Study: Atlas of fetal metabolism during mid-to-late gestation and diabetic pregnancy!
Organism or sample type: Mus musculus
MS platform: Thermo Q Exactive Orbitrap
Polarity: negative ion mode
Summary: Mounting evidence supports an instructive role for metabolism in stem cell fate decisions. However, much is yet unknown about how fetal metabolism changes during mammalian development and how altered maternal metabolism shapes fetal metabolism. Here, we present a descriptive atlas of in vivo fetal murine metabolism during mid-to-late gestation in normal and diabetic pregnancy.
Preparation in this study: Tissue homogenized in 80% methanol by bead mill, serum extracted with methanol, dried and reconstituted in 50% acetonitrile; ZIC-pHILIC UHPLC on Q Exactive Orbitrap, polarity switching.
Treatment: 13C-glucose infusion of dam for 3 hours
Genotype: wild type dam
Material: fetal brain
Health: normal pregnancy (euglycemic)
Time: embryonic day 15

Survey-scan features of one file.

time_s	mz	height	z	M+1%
23	182.9299	4.3e4	-	-
26	183.0277	1.0e5	-	-
33	166.0646	1.5e4	-	-
47	184.8935	3.4e4	-	-
47	165.9964	3.0e4	-	-
47	166.0602	2.0e4	-	-
50	343.0626	1.6e4	-	-
57	154.9458	1.7e4	-	-
60	166.0457	2.2e4	-	-
64	182.9562	9.3e4	-	-
64	167.0524	2.4e4	-	-
67	182.9295	4.0e4	-	-
67	182.9794	2.3e4	-	-
78	143.9142	2.7e4	-	-
84	806.4959	2.6e5	1	50
84	832.5116	2.5e5	-	-
84	760.5139	1.8e5	1	56
84	808.5101	1.6e5	-	-
84	416.7596	1.6e5	-	-
84	865.5006	1.5e5	-	-
84	838.5603	1.4e5	-	-
84	786.5296	1.1e5	-	-
84	335.1519	8.0e4	-	-
84	841.5008	6.2e4	-	-
87	788.5111	2.3e5	1	60
87	722.5115	2.2e5	1	50
87	864.5372	2.1e5	1	50
87	547.2378	2.0e5	-	-
87	774.5419	1.5e5	1	55
87	547.1478	1.4e5	-	-
87	547.6199	1.2e5	-	-
87	546.9368	1.1e5	-	-
87	714.5056	1.1e5	-	-
87	681.2949	9.8e4	-	-
87	485.9955	9.6e4	-	-
87	736.4905	8.8e4	-	-
87	564.3428	8.7e4	-	-
87	428.2078	8.4e4	-	-
87	93.6180	8.0e4	-	-
87	890.5537	7.0e4	-	-
90	331.2634	2.6e5	-	-
90	283.3895	2.5e5	-	-
90	894.5838	2.2e5	1	64
90	121.3210	2.0e5	-	-
90	485.1527	1.7e5	-	-
90	469.2469	1.7e5	-	-
90	283.2765	1.7e5	-	-
90	368.2617	1.5e5	-	-
90	307.2638	1.2e5	-	-
90	90.9519	1.2e5	-	-
90	255.2893	1.1e5	-	-
90	313.0779	9.4e4	-	-
90	357.2792	9.2e4	-	-
90	801.5732	8.7e4	-	-
90	421.2248	8.6e4	-	-
90	797.5558	8.1e4	-	-
90	362.2363	6.7e4	-	-
90	136.8214	5.9e4	-	-
90	355.2633	5.2e4	-	-
90	77.4778	4.0e4	-	-
93	305.2477	2.5e5	-	-
93	298.2379	2.4e5	-	-
93	814.5208	2.2e5	1	47
93	299.2584	2.0e5	-	-
93	280.2936	1.9e5	-	-
93	329.2479	1.8e5	-	-
93	321.1731	1.7e5	-	-
93	265.1473	1.5e5	-	-
93	342.2463	1.5e5	-	-
93	91.2424	1.4e5	-	-
93	267.0917	1.4e5	-	-
93	270.2069	1.3e5	-	-
93	88.1727	1.3e5	-	-
93	547.1371	1.2e5	-	-
93	182.8957	1.2e5	-	-
93	182.9371	1.2e5	-	-
93	293.1767	1.1e5	-	-
93	838.5208	1.0e5	-	-
93	778.5585	9.9e4	-	-
93	70.8159	9.6e4	-	-
93	716.5210	9.3e4	-	-
93	277.2167	8.5e4	-	-
93	285.2219	8.3e4	-	-
93	267.2323	8.1e4	-	-
93	339.3257	8.1e4	-	-
93	309.2789	8.0e4	-	-
93	269.0893	7.9e4	-	-
93	555.2713	7.3e4	-	-
93	798.5592	7.3e4	-	-
93	88.0598	6.9e4	-	-
93	87.8372	6.0e4	-	-
93	91.2874	5.8e4	-	-
93	341.2694	5.4e4	-	-
93	91.2863	4.5e4	-	-
95	283.3177	2.4e5	-	-
95	738.4893	2.2e5	1	61
95	269.1391	1.7e5	-	-
95	91.1760	1.7e5	-	-
95	248.0793	1.6e5	-	-
95	326.2689	1.6e5	-	-
95	259.2457	1.3e5	-	-
95	280.2889	1.3e5	-	-
95	255.2061	1.3e5	-	-
95	251.2008	1.2e5	-	-
95	280.3302	1.2e5	-	-
95	283.2005	1.1e5	-	-
95	182.9907	1.1e5	-	-
95	371.2795	8.8e4	-	-
95	313.2376	8.5e4	-	-
95	322.2379	8.2e4	-	-
95	637.3057	7.9e4	-	-
95	283.1915	7.7e4	-	-
95	311.2220	7.4e4	-	-
95	283.3298	7.3e4	-	-
95	671.4541	7.2e4	-	-
95	297.2791	7.1e4	-	-
95	359.1442	6.9e4	-	-
95	401.3256	6.8e4	-	-
95	249.1852	6.7e4	-	-
95	800.5626	6.6e4	-	-
95	873.5963	6.1e4	-	-
95	421.1542	5.9e4	-	-
95	239.2009	5.6e4	-	-
95	854.5891	4.9e4	-	-
95	85.1705	4.7e4	-	-
98	385.1648	2.5e5	1	24
98	265.1073	2.2e5	-	-
98	796.5523	2.2e5	-	-
98	255.1843	2.2e5	-	-
98	271.2271	2.0e5	-	-
98	70.0660	2.0e5	-	-
98	524.2978	1.9e5	-	-
98	227.1605	1.9e5	-	-
98	340.2483	1.6e5	-	-
98	283.1338	1.6e5	-	-
98	356.2797	1.4e5	-	-
98	484.9889	1.3e5	-	-
98	276.2327	1.3e5	-	-
98	213.1485	1.2e5	-	-
98	310.3110	1.2e5	-	-
98	244.1369	1.1e5	-	-
98	373.2587	1.1e5	-	-
98	90.9518	9.0e4	-	-
98	169.1220	8.0e4	-	-
98	806.5890	7.8e4	-	-
98	225.1850	7.4e4	-	-
98	197.1535	7.0e4	-	-
98	804.5737	6.6e4	-	-
98	341.1947	6.2e4	-	-
98	763.5592	5.9e4	-	-
98	84.9465	5.6e4	-	-
98	412.1759	5.6e4	-	-
98	373.2947	5.5e4	-	-
98	91.0634	5.0e4	-	-
98	715.5092	4.8e4	-	-
102	401.1594	1.8e5	-	-
102	294.2427	1.8e5	-	-
102	599.3188	1.6e5	-	-
102	412.1881	1.6e5	-	-
102	283.2077	1.5e5	-	-
102	211.1329	1.5e5	-	-
102	253.1439	1.3e5	-	-
102	280.2205	1.3e5	-	-
102	183.0287	1.1e5	-	-
102	720.8958	9.9e4	2	72
102	341.2798	9.5e4	-	-
102	619.2873	9.1e4	-	-
102	329.2322	7.0e4	-	-
102	849.6018	6.9e4	-	-
102	287.1855	6.8e4	-	-
102	372.2743	6.3e4	-	-
102	287.2220	5.3e4	-	-
102	688.4906	5.1e4	-	-
105	478.2922	2.6e5	1	22
105	308.2224	2.1e5	-	-
105	155.1063	2.0e5	-	-
105	198.1852	1.8e5	-	-
105	326.2328	1.6e5	-	-
105	604.3237	1.1e5	-	-
105	464.3134	1.1e5	-	-
105	462.2982	1.0e5	-	-
105	199.1332	7.2e4	-	-
105	450.2619	6.6e4	-	-
105	528.3080	6.5e4	-	-
105	522.2820	6.0e4	-	-
105	306.2065	5.5e4	-	-
107	436.2820	2.0e5	-	-
107	409.2349	1.5e5	-	-
107	141.0906	1.3e5	-	-
107	185.1170	1.1e5	-	-
107	182.9547	1.0e5	-	-
107	187.1327	1.0e5	-	-
107	237.1127	6.0e4	-	-
107	540.3288	5.6e4	-	-
107	299.1857	5.2e4	-	-
107	244.1181	5.1e4	-	-
107	201.1484	4.1e4	-	-
110	554.3075	2.0e5	1	30
110	232.0679	1.7e5	-	-
110	170.1173	1.4e5	-	-
110	242.1754	1.1e5	-	-
110	182.9878	1.1e5	-	-
110	182.9343	1.1e5	-	-
110	143.0699	1.1e5	-	-
110	580.3239	1.0e5	-	-
110	465.1430	9.6e4	-	-
110	257.1386	7.3e4	-	-
110	99.0437	6.0e4	-	-
110	361.2013	5.4e4	-	-
113	528.2921	1.6e5	-	-
113	213.1123	6.4e4	-	-
113	241.1072	5.7e4	-	-
113	435.2508	5.4e4	-	-
113	155.0699	5.2e4	-	-
113	460.3268	4.7e4	-	-
113	137.9391	4.1e4	-	-
116	188.0375	1.9e5	-	-
116	171.1014	1.7e5	-	-
116	173.1171	1.4e5	-	-
116	164.9767	1.4e5	-	-
116	145.0856	7.7e4	-	-
116	197.0808	4.2e4	-	-
119	183.1014	2.2e5	-	-
119	172.0966	1.7e5	-	-
119	213.1597	1.7e5	-	-
119	189.1120	1.3e5	-	-
119	163.0152	1.3e5	-	-
119	178.0497	1.2e5	-	-
119	278.1063	1.1e5	-	-
119	182.8985	1.1e5	-	-
119	201.1120	1.1e5	-	-
119	187.0964	1.1e5	-	-
119	185.0806	9.5e4	-	-
119	218.0483	9.5e4	-	-
119	903.4610	8.4e4	2	101
119	127.0750	8.0e4	-	-
119	233.1021	7.1e4	-	-
119	169.0858	7.0e4	-	-
119	152.0704	6.7e4	-	-
119	243.1226	5.7e4	-	-
119	207.0111	5.7e4	-	-
119	280.3834	4.6e4	-	-
119	227.0917	4.4e4	-	-
122	199.0059	2.5e5	-	-
122	254.6971	2.2e5	-	-
122	248.0955	1.7e5	-	-
122	165.0544	1.4e5	-	-
122	145.0492	1.4e5	-	-
122	200.1281	1.1e5	-	-
122	182.9546	9.4e4	-	-
122	299.1129	9.2e4	-	-
122	226.1076	8.0e4	-	-
122	173.0806	7.8e4	-	-
122	243.1593	7.1e4	-	-
122	156.0652	5.3e4	-	-
122	201.0756	4.4e4	-	-
122	215.1391	4.3e4	-	-
122	217.1073	3.8e4	-	-
125	188.0916	2.1e5	-	-
125	184.0602	8.5e4	-	-
125	140.0702	8.3e4	-	-
125	184.9666	5.5e4	-	-
125	310.1290	4.6e4	-	-
125	102.0626	3.8e4	-	-
125	243.0865	3.0e4	-	-
125	876.5189	2.7e4	-	-
125	215.0551	2.7e4	-	-
125	166.0761	2.6e4	-	-
128	118.0495	4.9e4	-	-
128	189.0754	3.1e4	-	-
132	91.0206	2.1e5	-	-
132	186.1123	1.9e5	-	-
132	115.0386	1.7e5	-	-
132	126.0005	7.3e4	-	-
132	150.0029	6.2e4	-	-
132	214.9871	2.6e4	-	-
132	187.0597	2.6e4	-	-
132	271.0941	2.1e4	-	-
135	237.0905	9.7e4	-	-
135	206.0212	4.7e4	-	-
135	231.1341	3.1e4	-	-
135	171.1125	2.9e4	-	-
135	204.1229	2.9e4	-	-
135	186.0758	1.5e4	-	-
138	121.0230	1.7e5	-	-
138	149.0263	6.3e4	-	-
138	121.0198	6.0e4	-	-
138	232.1180	5.7e4	-	-
138	139.0056	4.4e4	-	-
138	904.5497	2.0e4	-	-
138	229.0709	1.7e4	-	-
138	307.1656	1.6e4	-	-
141	296.0814	1.5e5	1	16
141	77.0380	6.6e4	-	-
141	361.0449	5.3e4	-	-
141	174.0217	2.4e4	-	-
141	114.9565	2.1e4	-	-
141	161.0806	1.7e4	-	-
144	121.0638	2.3e5	1	10
144	121.0235	2.0e5	-	-
144	121.0326	1.5e5	-	-
144	121.0456	1.0e5	-	-
144	121.0095	8.0e4	-	-
144	121.0208	4.7e4	-	-
144	253.0855	3.4e4	-	-
144	116.0703	2.1e4	-	-
147	176.0374	2.4e5	1	15
147	121.0244	1.5e5	-	-
147	183.0294	8.7e4	-	-
147	188.9852	4.6e4	-	-
147	727.3708	3.6e4	-	-
147	127.0499	3.4e4	-	-
147	154.9971	3.0e4	-	-
147	479.2131	2.5e4	-	-
147	105.0542	2.3e4	-	-
147	130.0859	2.0e4	-	-
151	121.0132	2.3e5	-	-
151	130.9297	1.5e5	-	-
151	242.9819	1.3e5	-	-
151	123.9006	1.1e5	-	-
151	114.9349	1.0e5	-	-
151	105.9345	8.5e4	-	-
151	304.0778	8.5e4	1	19
151	277.0589	7.5e4	-	-
151	132.9279	6.1e4	-	-
151	132.8664	5.9e4	-	-
151	411.1873	5.4e4	1	28
151	116.9329	4.6e4	-	-
151	125.8986	4.3e4	-	-
151	134.8636	3.8e4	-	-
151	120.9950	3.8e4	-	-
151	107.9328	3.0e4	-	-
151	285.0720	2.2e4	-	-
151	279.0559	2.1e4	-	-
151	220.1459	2.0e4	-	-
151	136.8616	1.6e4	-	-
154	146.0267	4.1e4	-	-
154	127.8959	1.7e4	-	-
154	164.9538	1.7e4	-	-
154	212.0222	1.6e4	-	-
157	121.0109	5.6e4	-	-
157	436.1018	1.8e4	-	-
160	197.0217	2.7e4	-	-
160	77.0130	2.2e4	-	-
163	121.0403	2.2e5	-	-
163	151.0499	1.6e5	-	-
163	206.0455	1.1e5	-	-
163	250.0359	1.0e5	-	-
163	121.0469	3.8e4	-	-
163	184.9324	3.4e4	-	-
163	172.0602	3.2e4	-	-
163	377.1410	3.1e4	-	-
163	182.9430	2.0e4	-	-
163	100.0211	1.6e4	-	-
163	144.0110	1.5e4	-	-
166	177.0215	1.5e5	1	12
166	106.9422	4.6e4	-	-
166	103.9187	3.3e4	-	-
166	199.0170	3.3e4	-	-
166	99.0073	3.0e4	-	-
166	138.0546	2.9e4	-	-
166	228.0502	2.8e4	-	-
166	137.0341	2.6e4	-	-
166	232.9239	2.3e4	-	-
166	138.9401	1.8e4	-	-
166	166.0647	1.7e4	-	-
166	355.0967	1.5e4	-	-
170	172.9566	2.2e5	-	-
170	217.1183	1.1e5	-	-
170	188.9382	4.1e4	-	-
170	290.0285	2.9e4	-	-
170	154.9458	2.7e4	-	-
170	151.0056	2.7e4	-	-
170	343.0624	2.6e4	-	-
170	215.0462	2.3e4	-	-
170	126.0546	2.1e4	-	-
170	173.9564	2.1e4	-	-
170	211.0365	1.9e4	-	-
170	174.9534	1.6e4	-	-
170	255.0471	1.5e4	-	-
173	113.0342	8.3e4	-	-
173	184.9667	6.2e4	-	-
173	187.1074	4.1e4	-	-
173	140.9767	2.7e4	-	-
173	166.9560	2.6e4	-	-
173	204.9122	2.5e4	-	-
173	272.0180	2.4e4	-	-
173	277.1186	2.0e4	-	-
173	312.0103	2.0e4	-	-
173	210.0433	1.9e4	-	-
173	228.9307	1.9e4	-	-
173	266.0099	1.6e4	-	-
173	235.9526	1.5e4	-	-
176	217.0027	2.3e5	-	-
176	122.9660	7.5e4	-	-
176	218.9998	7.5e4	-	-
176	158.0445	5.8e4	-	-
176	162.0216	5.6e4	-	-
176	243.1342	4.5e4	-	-
176	182.9801	2.5e4	-	-
